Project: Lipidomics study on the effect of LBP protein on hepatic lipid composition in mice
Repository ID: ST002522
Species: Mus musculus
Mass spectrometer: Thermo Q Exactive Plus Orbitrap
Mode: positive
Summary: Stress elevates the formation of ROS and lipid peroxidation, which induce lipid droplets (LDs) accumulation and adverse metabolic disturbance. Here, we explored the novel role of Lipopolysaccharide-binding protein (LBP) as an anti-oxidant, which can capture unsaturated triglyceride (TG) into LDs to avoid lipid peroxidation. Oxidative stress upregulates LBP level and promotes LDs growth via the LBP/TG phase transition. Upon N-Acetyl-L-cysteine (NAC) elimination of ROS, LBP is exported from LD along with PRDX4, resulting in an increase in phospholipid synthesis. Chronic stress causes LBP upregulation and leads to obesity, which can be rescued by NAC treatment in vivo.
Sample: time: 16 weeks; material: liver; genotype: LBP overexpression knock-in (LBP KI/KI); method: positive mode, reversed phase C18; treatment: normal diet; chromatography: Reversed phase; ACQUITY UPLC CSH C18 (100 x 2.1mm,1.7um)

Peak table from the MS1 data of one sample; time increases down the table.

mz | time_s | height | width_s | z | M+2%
286.2389 | 568 | 5.8e5 | 447 | - | -
202.1436 | 568 | 5.6e5 | 11 | - | -
653.5537 | 568 | 4.5e5 | 7 | - | -
365.1070 | 568 | 3.4e5 | 40 | - | -
341.2336 | 568 | 2.0e5 | 43 | - | -
257.1756 | 568 | 1.4e5 | 8 | - | -
758.2253 | 568 | 1.3e5 | 25 | - | -
934.6416 | 569 | 9.5e5 | 5 | 1 | -
846.5439 | 569 | 9.0e5 | 9 | 1 | -
933.5470 | 569 | 7.5e5 | 5 | - | -
1572.1009 | 569 | 6.2e5 | 12 | 1 | 73
1550.1207 | 569 | 5.9e5 | 12 | 1 | 57
927.5333 | 569 | 4.8e5 | 5 | - | -
202.1495 | 569 | 4.1e5 | 8 | - | -
604.5409 | 569 | 3.8e5 | 8 | - | -
202.3946 | 569 | 2.9e5 | 8 | - | -
1595.0878 | 569 | 2.5e5 | 5 | 1 | -
686.2052 | 569 | 2.5e5 | 48 | - | -
202.4001 | 569 | 2.5e5 | 8 | - | -
426.8109 | 569 | 2.2e5 | 9 | - | -
223.1702 | 569 | 1.5e5 | 44 | - | -
209.1182 | 569 | 1.1e5 | 37 | - | -
836.6075 | 571 | 1.4e6 | 13 | 1 | -
852.6170 | 571 | 5.3e5 | 7 | - | -
828.6259 | 571 | 4.6e5 | 8 | - | -
860.6196 | 571 | 4.6e5 | 8 | 1 | -
794.0644 | 571 | 2.8e5 | 8 | - | -
369.2649 | 571 | 2.1e5 | 9 | - | -
297.2070 | 571 | 1.8e5 | 18 | - | -
239.1650 | 571 | 1.6e5 | 16 | - | -
392.2892 | 571 | 1.6e5 | 25 | - | -
480.5526 | 571 | 1.5e5 | 5 | - | -
874.5577 | 572 | 2.0e6 | 5 | 1 | 14
1568.1693 | 572 | 1.9e6 | 5 | 1 | 49
807.0722 | 572 | 1.4e6 | 5 | - | -
1591.1537 | 572 | 7.3e5 | 8 | 1 | 57
656.5283 | 572 | 7.2e5 | 8 | 1 | -
843.6370 | 572 | 6.0e5 | 8 | 1 | -
868.5416 | 572 | 5.1e5 | 5 | - | -
201.6395 | 572 | 3.7e5 | 8 | - | -
884.5143 | 572 | 3.4e5 | 7 | - | -
942.5445 | 572 | 3.0e5 | 5 | 1 | -
235.2066 | 572 | 2.8e5 | 43 | - | -
891.5462 | 572 | 2.8e5 | 8 | - | -
330.2650 | 572 | 2.4e5 | 45 | - | -
536.1678 | 572 | 2.4e5 | 47 | - | -
201.6451 | 572 | 2.3e5 | 7 | - | -
419.3175 | 572 | 1.9e5 | 44 | - | -
852.5684 | 572 | 1.9e5 | 5 | - | -
325.2022 | 572 | 1.9e5 | 14 | - | -
274.1660 | 572 | 1.8e5 | 43 | - | -
866.5264 | 572 | 1.5e5 | 7 | - | -
227.2015 | 572 | 1.3e5 | 17 | - | -
1432.0420 | 573 | 1.7e6 | 5 | 1 | 43
1500.1069 | 573 | 1.6e6 | 5 | 1 | 46
770.5134 | 573 | 1.4e6 | 7 | 1 | -
1522.0889 | 573 | 1.2e6 | 5 | 1 | -
1544.0675 | 573 | 6.5e5 | 5 | 1 | -
227.1288 | 573 | 3.2e5 | 48 | - | -
1595.1896 | 573 | 2.5e5 | 7 | - | -
201.8905 | 573 | 2.3e5 | 7 | - | -
354.3379 | 573 | 2.2e5 | 44 | - | -
820.0800 | 573 | 2.1e5 | 8 | - | -
241.2171 | 573 | 1.9e5 | 18 | - | -
259.1551 | 573 | 1.7e5 | 41 | - | -
411.7712 | 573 | 1.7e5 | 7 | - | -
312.2543 | 573 | 1.2e5 | 20 | - | -
219.1389 | 573 | 1.1e5 | 16 | - | -
760.4904 | 575 | 1.7e6 | 8 | 1 | -
575.5059 | 575 | 1.2e6 | 7 | 1 | 17
769.5598 | 575 | 9.8e5 | 7 | 1 | -
754.4812 | 575 | 8.0e5 | 7 | - | -
817.6471 | 575 | 5.6e5 | 5 | - | -
606.5127 | 575 | 4.5e5 | 7 | 1 | -
828.4778 | 575 | 4.2e5 | 5 | 1 | -
800.4782 | 575 | 4.2e5 | 7 | - | -
217.1081 | 575 | 3.8e5 | 38 | - | -
502.4122 | 575 | 3.1e5 | 29 | - | -
253.2172 | 575 | 2.8e5 | 47 | - | -
309.2435 | 575 | 2.7e5 | 41 | - | -
265.1808 | 575 | 2.1e5 | 45 | - | -
838.4330 | 575 | 1.8e5 | 5 | - | -
356.3536 | 575 | 1.4e5 | 39 | - | -
241.1808 | 575 | 1.4e5 | 41 | - | -
245.2275 | 575 | 1.2e5 | 20 | - | -
918.6107 | 576 | 1.7e6 | 7 | 1 | -
792.5559 | 576 | 1.5e6 | 8 | 1 | -
641.5541 | 576 | 1.0e6 | 7 | 1 | -
901.5827 | 576 | 6.5e5 | 8 | 1 | -
923.5656 | 576 | 6.0e5 | 7 | 1 | -
692.5623 | 576 | 4.8e5 | 7 | - | -
283.1915 | 576 | 3.3e5 | 48 | - | -
1472.9076 | 576 | 2.1e5 | 7 | - | -
532.4233 | 576 | 2.0e5 | 12 | - | -
261.2224 | 576 | 2.0e5 | 30 | - | -
343.1555 | 576 | 1.4e5 | 31 | - | -
876.8050 | 577 | 1.9e6 | 4 | 1 | 25
874.7897 | 577 | 1.4e6 | 4 | - | -
1476.8608 | 577 | 8.4e5 | 5 | 1 | 32
1454.8790 | 577 | 8.3e5 | 7 | 1 | -
848.5611 | 577 | 7.9e5 | 7 | 1 | -
800.5242 | 577 | 6.7e5 | 7 | 1 | -
850.7892 | 577 | 4.8e5 | 7 | - | -
880.8367 | 577 | 4.1e5 | 9 | - | -
202.6478 | 577 | 2.9e5 | 9 | - | -
202.6533 | 577 | 1.9e5 | 14 | - | -
328.2489 | 577 | 1.8e5 | 16 | - | -
1480.0425 | 577 | 1.6e5 | 5 | - | -
258.0987 | 577 | 1.1e5 | 24 | - | -
798.5318 | 577 | 1.1e5 | 7 | - | -
774.5472 | 579 | 1.3e6 | 8 | 1 | 19
852.8052 | 579 | 6.1e5 | 7 | - | -
1428.8637 | 579 | 5.5e5 | 7 | 1 | -
1450.8437 | 579 | 4.2e5 | 7 | 1 | 48
900.5730 | 579 | 2.8e5 | 13 | - | -
829.5587 | 579 | 2.4e5 | 23 | - | -
881.7606 | 579 | 2.0e5 | 7 | - | -
857.7604 | 579 | 1.7e5 | 11 | - | -
315.2543 | 579 | 9.7e4 | 12 | - | -
330.3017 | 579 | 9.0e4 | 13 | - | -
822.6047 | 580 | 1.9e6 | 8 | 1 | 18
838.5627 | 580 | 8.7e5 | 11 | 1 | 16
844.5872 | 580 | 6.3e5 | 5 | 1 | -
1484.0755 | 580 | 4.9e5 | 7 | 1 | -
796.5323 | 580 | 4.7e5 | 7 | - | -
601.5235 | 580 | 3.8e5 | 9 | 1 | -
848.4775 | 580 | 3.3e5 | 7 | - | -
780.4963 | 580 | 3.3e5 | 8 | 1 | -
1507.0603 | 580 | 3.1e5 | 5 | - | -
826.4964 | 580 | 2.5e5 | 7 | - | -
843.6639 | 580 | 1.7e5 | 5 | - | -
922.4813 | 580 | 1.6e5 | 5 | 1 | -
884.4734 | 580 | 1.5e5 | 5 | - | -
864.4498 | 580 | 1.5e5 | 8 | - | -
327.2179 | 580 | 1.1e5 | 13 | - | -
237.1495 | 580 | 1.0e5 | 15 | - | -
280.0978 | 580 | 8.7e4 | 12 | - | -
814.5640 | 581 | 1.9e6 | 12 | 1 | 13
854.4933 | 581 | 4.8e5 | 7 | 1 | 26
635.4685 | 581 | 4.1e5 | 7 | 1 | -
630.5140 | 581 | 2.9e5 | 7 | - | -
860.5466 | 581 | 2.5e5 | 9 | 1 | -
651.4422 | 581 | 2.1e5 | 5 | - | -
341.2701 | 581 | 1.2e5 | 12 | - | -
832.5043 | 581 | 1.1e5 | 5 | - | -
909.5510 | 581 | 1.1e5 | 12 | - | -
916.4665 | 581 | 1.0e5 | 5 | - | -
299.1866 | 581 | 8.8e4 | 9 | - | -
711.5001 | 583 | 1.6e6 | 5 | 1 | -
856.5869 | 583 | 1.1e6 | 11 | 1 | -
706.5448 | 583 | 1.0e6 | 5 | 1 | -
727.4740 | 583 | 7.6e5 | 5 | 1 | -
480.5528 | 583 | 6.4e5 | 5 | - | -
546.4887 | 583 | 4.8e5 | 5 | - | -
718.5774 | 583 | 3.9e5 | 9 | 1 | -
611.4680 | 583 | 3.3e5 | 13 | - | -
685.4842 | 583 | 2.9e5 | 5 | - | -
524.5062 | 583 | 2.6e5 | 7 | - | -
858.5276 | 583 | 2.4e5 | 15 | - | -
506.4957 | 583 | 1.8e5 | 5 | - | -
232.1170 | 584 | 1.2e5 | 11 | - | -
496.4231 | 584 | 1.1e5 | 8 | - | -
413.2684 | 584 | 9.5e4 | 11 | - | -
790.5767 | 585 | 1.3e6 | 7 | 1 | -
677.4584 | 585 | 1.1e6 | 7 | 1 | 16
1502.8767 | 585 | 3.1e5 | 5 | 1 | -
226.9526 | 585 | 2.8e5 | 12 | - | -
1480.8959 | 585 | 2.6e5 | 7 | 1 | -
220.9356 | 585 | 2.1e5 | 30 | - | -
872.4777 | 585 | 1.2e5 | 5 | - | -
253.1809 | 585 | 9.8e4 | 15 | - | -
788.5223 | 587 | 2.1e6 | 9 | 1 | -
656.5288 | 587 | 1.6e6 | 7 | 1 | 11
750.5473 | 587 | 9.9e5 | 7 | 1 | -
754.5422 | 587 | 8.8e5 | 7 | - | -
810.5069 | 587 | 7.3e5 | 8 | 1 | -
742.5778 | 587 | 5.2e5 | 7 | 1 | -
288.9232 | 587 | 4.3e5 | 12 | - | -
737.5158 | 587 | 4.0e5 | 5 | - | -
878.4928 | 587 | 2.6e5 | 8 | - | -
684.5610 | 587 | 2.5e5 | 7 | - | -
304.8958 | 587 | 1.9e5 | 8 | - | -
880.5076 | 587 | 1.1e5 | 8 | - | -
556.4448 | 587 | 8.7e4 | 7 | - | -
540.4500 | 587 | 8.7e4 | 11 | - | -
632.5288 | 588 | 1.9e6 | 5 | 1 | 11
816.5930 | 588 | 1.2e6 | 7 | 1 | -
876.8049 | 588 | 1.1e6 | 5 | 1 | -
653.4582 | 588 | 1.1e6 | 5 | 1 | -
874.7897 | 588 | 8.7e5 | 5 | - | -
826.5628 | 588 | 5.4e5 | 11 | 1 | -
804.4942 | 588 | 1.2e5 | 7 | - | -
932.6271 | 589 | 6.6e5 | 5 | 1 | -
810.5467 | 589 | 4.0e5 | 7 | - | -
819.2846 | 589 | 3.8e5 | 5 | - | -
655.5703 | 589 | 3.6e5 | 5 | - | -
937.5834 | 589 | 3.3e5 | 5 | - | -
862.5598 | 591 | 6.2e5 | 7 | 1 | -
820.6260 | 591 | 4.4e5 | 8 | 1 | -
933.5456 | 591 | 4.3e5 | 8 | - | -
934.6391 | 591 | 3.5e5 | 7 | - | -
298.2470 | 591 | 1.8e5 | 44 | - | -
342.3104 | 591 | 1.5e5 | 27 | - | -
208.6540 | 592 | 2.0e6 | 7 | 2 | -
911.5664 | 592 | 1.8e6 | 7 | 1 | 18
889.5842 | 592 | 1.3e6 | 7 | 1 | -
208.9048 | 592 | 1.0e6 | 7 | - | -
918.5574 | 592 | 5.6e5 | 7 | 1 | -
436.7791 | 592 | 5.0e5 | 10 | - | -
941.5646 | 592 | 3.9e5 | 8 | 1 | -
848.5476 | 592 | 3.5e5 | 12 | - | -
934.5343 | 592 | 3.4e5 | 5 | 1 | -
628.5549 | 592 | 3.2e5 | 45 | - | -
214.1495 | 592 | 2.9e5 | 7 | - | -
954.5529 | 592 | 2.6e5 | 5 | - | -
940.5490 | 592 | 2.4e5 | 5 | - | -
1002.5217 | 592 | 2.1e5 | 5 | - | -
546.4388 | 592 | 1.2e5 | 19 | - | -
267.1601 | 592 | 1.2e5 | 22 | - | -
253.2537 | 592 | 1.2e5 | 22 | - | -
351.2544 | 592 | 9.6e4 | 22 | - | -
208.8984 | 594 | 1.6e6 | 7 | - | -
1668.1996 | 594 | 1.5e6 | 5 | 1 | -
1691.1862 | 594 | 1.4e6 | 5 | 1 | -
1273.8859 | 594 | 9.3e5 | 5 | - | -
893.6529 | 594 | 7.4e5 | 8 | 1 | -
914.5432 | 594 | 6.5e5 | 7 | 1 | 36
845.5929 | 594 | 5.7e5 | 5 | 2 | -
301.5463 | 594 | 5.4e5 | 7 | - | -
878.6413 | 594 | 5.2e5 | 5 | 1 | -
992.5621 | 594 | 5.1e5 | 7 | 1 | -
214.1431 | 594 | 5.0e5 | 8 | - | -
780.6378 | 594 | 4.4e5 | 39 | 1 | -
831.5798 | 594 | 4.4e5 | 5 | - | -
976.5379 | 594 | 3.9e5 | 8 | - | -
892.6576 | 594 | 3.7e5 | 8 | - | -
887.5699 | 594 | 3.4e5 | 5 | - | -
844.5854 | 594 | 2.5e5 | 7 | - | -
214.3941 | 594 | 2.5e5 | 7 | - | -
269.2486 | 594 | 2.1e5 | 20 | - | -
902.5786 | 594 | 2.0e5 | 5 | - | -
269.1759 | 594 | 1.7e5 | 18 | - | -
314.2786 | 594 | 1.7e5 | 32 | - | -
202.6482 | 594 | 1.6e5 | 5 | - | -
201.1131 | 594 | 1.6e5 | 10 | - | -
229.1082 | 594 | 1.6e5 | 28 | - | -
852.6163 | 594 | 1.5e5 | 7 | - | -
228.2333 | 594 | 1.4e5 | 35 | - | -
257.1758 | 594 | 1.4e5 | 28 | - | -
551.5050 | 594 | 1.2e5 | 12 | - | -
294.2159 | 594 | 1.1e5 | 19 | - | -
272.1504 | 594 | 1.0e5 | 28 | - | -
269.1392 | 594 | 9.6e4 | 27 | - | -
882.6012 | 595 | 1.2e6 | 7 | 1 | 19
274.2752 | 595 | 3.1e5 | 45 | - | -
821.5904 | 595 | 3.0e5 | 11 | - | -
986.5446 | 595 | 3.0e5 | 5 | - | -
704.5259 | 595 | 3.0e5 | 6 | - | -
898.5751 | 595 | 2.0e5 | 7 | - | -
329.2336 | 595 | 1.8e5 | 30 | - | -
586.5445 | 595 | 1.4e5 | 13 | - | -
204.1240 | 595 | 1.3e5 | 22 | - | -
468.3918 | 595 | 1.1e5 | 20 | - | -
235.1339 | 595 | 1.0e5 | 14 | - | -
239.1288 | 595 | 1.0e5 | 27 | - | -
632.5287 | 596 | 1.9e6 | 7 | 1 | 10
902.8193 | 596 | 1.1e6 | 11 | - | -
852.8048 | 596 | 7.9e5 | 7 | 1 | -
768.4980 | 596 | 7.1e5 | 7 | 1 | -
880.8353 | 596 | 6.4e5 | 10 | 1 | -
824.7741 | 596 | 4.8e5 | 7 | - | -
660.5605 | 596 | 2.0e5 | 15 | - | -
239.2016 | 596 | 1.0e5 | 31 | - | -
265.0046 | 596 | 1.0e5 | 15 | - | -
637.4839 | 598 | 1.9e6 | 7 | - | -
776.5241 | 598 | 1.8e6 | 7 | 1 | 14
790.5394 | 598 | 1.1e6 | 8 | 1 | -
766.5765 | 598 | 6.9e5 | 5 | 1 | -
798.5057 | 598 | 6.8e5 | 7 | 1 | -
243.1238 | 598 | 1.6e5 | 43 | - | -
526.4338 | 598 | 1.5e5 | 30 | - | -
337.2749 | 599 | 7.7e5 | 7 | - | -
709.5551 | 599 | 7.3e5 | 5 | - | -
665.5175 | 599 | 4.7e5 | 5 | - | -
794.5126 | 599 | 2.7e5 | 7 | - | -
300.1457 | 599 | 2.6e5 | 45 | - | -
731.5463 | 599 | 1.8e5 | 5 | - | -
304.8957 | 599 | 1.6e5 | 8 | - | -
764.5785 | 599 | 1.5e5 | 5 | - | -
438.3808 | 599 | 1.3e5 | 27 | - | -
280.2647 | 599 | 1.3e5 | 24 | - | -
255.1235 | 599 | 9.7e4 | 8 | - | -
840.5785 | 600 | 8.9e5 | 9 | 1 | -
792.5936 | 600 | 3.4e5 | 5 | - | -
788.5894 | 600 | 1.7e5 | 5 | - | -
611.4687 | 600 | 1.4e5 | 7 | - | -
330.3016 | 600 | 8.7e4 | 5 | - | -
999.2953 | 602 | 1.7e6 | 7 | 1 | 56
998.2938 | 602 | 1.7e6 | 7 | - | -
770.6092 | 602 | 1.1e6 | 8 | 1 | -
1421.0648 | 602 | 4.1e5 | 5 | 1 | -
757.0569 | 603 | 1.8e6 | 6 | - | -
892.5290 | 603 | 7.3e5 | 6 | 1 | -
818.5267 | 603 | 6.3e5 | 7 | - | -
793.6253 | 603 | 4.5e5 | 6 | - | -
876.5067 | 603 | 4.1e5 | 6 | - | -
886.5140 | 603 | 3.5e5 | 6 | - | -
864.5770 | 603 | 3.5e5 | 8 | - | -
606.5136 | 603 | 1.5e5 | 8 | - | -
796.5306 | 603 | 1.4e5 | 8 | - | -
392.2894 | 603 | 1.0e5 | 8 | - | -
882.6125 | 604 | 6.2e5 | 5 | - | -
605.5541 | 604 | 6.1e5 | 7 | - | -
745.5637 | 604 | 4.9e5 | 5 | 1 | -
865.5843 | 604 | 4.2e5 | 7 | 1 | -
854.5211 | 604 | 3.1e5 | 6 | - | -
600.5229 | 604 | 2.3e5 | 43 | - | -
954.5009 | 604 | 2.2e5 | 6 | - | -
516.4283 | 604 | 1.6e5 | 28 | - | -
807.0691 | 604 | 1.4e5 | 6 | - | -
307.1915 | 604 | 1.4e5 | 30 | - | -
753.5922 | 606 | 1.5e6 | 5 | 1 | -
1516.1350 | 606 | 1.5e6 | 5 | 1 | 42
887.5636 | 606 | 4.9e5 | 5 | 1 | -
353.2699 | 606 | 3.2e5 | 48 | - | -
708.5146 | 606 | 2.2e5 | 13 | - | -
237.1859 | 606 | 1.8e5 | 43 | - | -
837.5546 | 606 | 1.8e5 | 15 | - | -
257.1394 | 606 | 1.7e5 | 19 | - | -
223.1339 | 606 | 1.5e5 | 11 | - | -
1149.8561 | 607 | 1.5e6 | 5 | - | -
840.5277 | 607 | 7.5e5 | 6 | 1 | -
918.5474 | 607 | 6.1e5 | 4 | - | -
867.5487 | 607 | 5.3e5 | 5 | - | -
1201.8353 | 608 | 1.4e6 | 5 | - | -
1494.1522 | 608 | 1.3e6 | 8 | 1 | 47
779.5601 | 608 | 1.2e6 | 5 | - | -
813.5522 | 608 | 1.1e6 | 4 | - | -
844.5419 | 608 | 9.5e5 | 7 | 1 | -
860.5165 | 608 | 7.4e5 | 7 | - | -
655.5696 | 608 | 7.3e5 | 6 | - | -
1193.3477 | 608 | 7.2e5 | 5 | - | -
819.6373 | 608 | 7.1e5 | 10 | - | -
804.6265 | 608 | 6.7e5 | 5 | - | -
780.0633 | 610 | 2.0e6 | 5 | - | -
1151.3678 | 610 | 1.4e6 | 4 | 2 | -
1577.1336 | 610 | 8.3e5 | 6 | - | -
787.5460 | 610 | 6.7e5 | 5 | 2 | -
1559.1290 | 610 | 6.7e5 | 5 | - | -
399.7710 | 610 | 5.9e5 | 5 | - | -
730.5423 | 611 | 1.9e6 | 6 | 1 | -
760.2160 | 611 | 1.6e6 | 6 | 2 | -
700.5315 | 611 | 1.2e6 | 5 | - | -
1187.8713 | 611 | 1.1e6 | 6 | - | -
932.6246 | 611 | 8.9e5 | 5 | 1 | -
1569.1658 | 611 | 8.9e5 | 8 | - | -
291.1966 | 611 | 3.3e5 | 17 | - | -
1592.1633 | 612 | 2.0e6 | 6 | 1 | -
1575.1197 | 612 | 1.7e6 | 5 | - | -
807.5784 | 612 | 1.7e6 | 10 | 2 | -
797.0881 | 612 | 8.7e5 | 9 | - | -
794.6049 | 612 | 6.4e5 | 9 | - | -
213.1130 | 612 | 3.8e5 | 13 | - | -
1584.1064 | 613 | 1.6e6 | 5 | - | -
1578.1491 | 613 | 1.3e6 | 5 | - | -
1212.8789 | 613 | 1.1e6 | 4 | - | -
1624.1275 | 615 | 1.9e6 | 9 | 1 | -
1643.1894 | 615 | 1.3e6 | 5 | - | -
229.1444 | 615 | 6.3e5 | 57 | - | -
784.6443 | 615 | 5.5e5 | 5 | - | -
833.0875 | 616 | 1.8e6 | 5 | 1 | -
858.6011 | 616 | 1.7e6 | 8 | 1 | -
848.6194 | 616 | 1.4e6 | 5 | 1 | -
1618.1839 | 616 | 7.2e5 | 4 | 1 | -
894.5577 | 616 | 5.4e5 | 6 | - | -
820.5853 | 617 | 1.7e6 | 8 | 2 | -
790.5648 | 617 | 1.3e6 | 9 | 1 | -
783.6368 | 617 | 6.3e5 | 4 | - | -
837.5256 | 617 | 5.6e5 | 4 | - | -
756.5567 | 617 | 4.9e5 | 17 | - | -
365.1068 | 619 | 2.3e5 | 5 | - | -
605.5536 | 619 | 2.3e5 | 5 | - | -
582.5119 | 620 | 8.7e5 | 7 | 1 | -
812.5478 | 620 | 5.6e5 | 8 | - | -
288.9231 | 620 | 4.0e5 | 5 | - | -
834.5299 | 620 | 2.3e5 | 5 | - | -
679.4736 | 621 | 2.0e6 | 5 | - | -
686.5752 | 621 | 5.5e5 | 5 | - | -
702.5470 | 621 | 3.0e5 | 5 | - | -
274.2750 | 621 | 2.9e5 | 8 | - | -
339.2909 | 621 | 2.3e5 | 7 | - | -
641.5172 | 621 | 1.9e5 | 5 | - | -
780.5563 | 623 | 6.4e5 | 13 | 1 | -
772.5306 | 623 | 3.1e5 | 5 | - | -
300.1457 | 623 | 2.4e5 | 9 | - | -
341.2337 | 623 | 1.5e5 | 7 | - | -
818.6100 | 624 | 1.1e6 | 6 | 1 | -
866.5439 | 624 | 7.5e5 | 9 | - | -
830.6422 | 624 | 6.7e5 | 10 | 1 | -
944.5625 | 624 | 6.0e5 | 10 | - | -
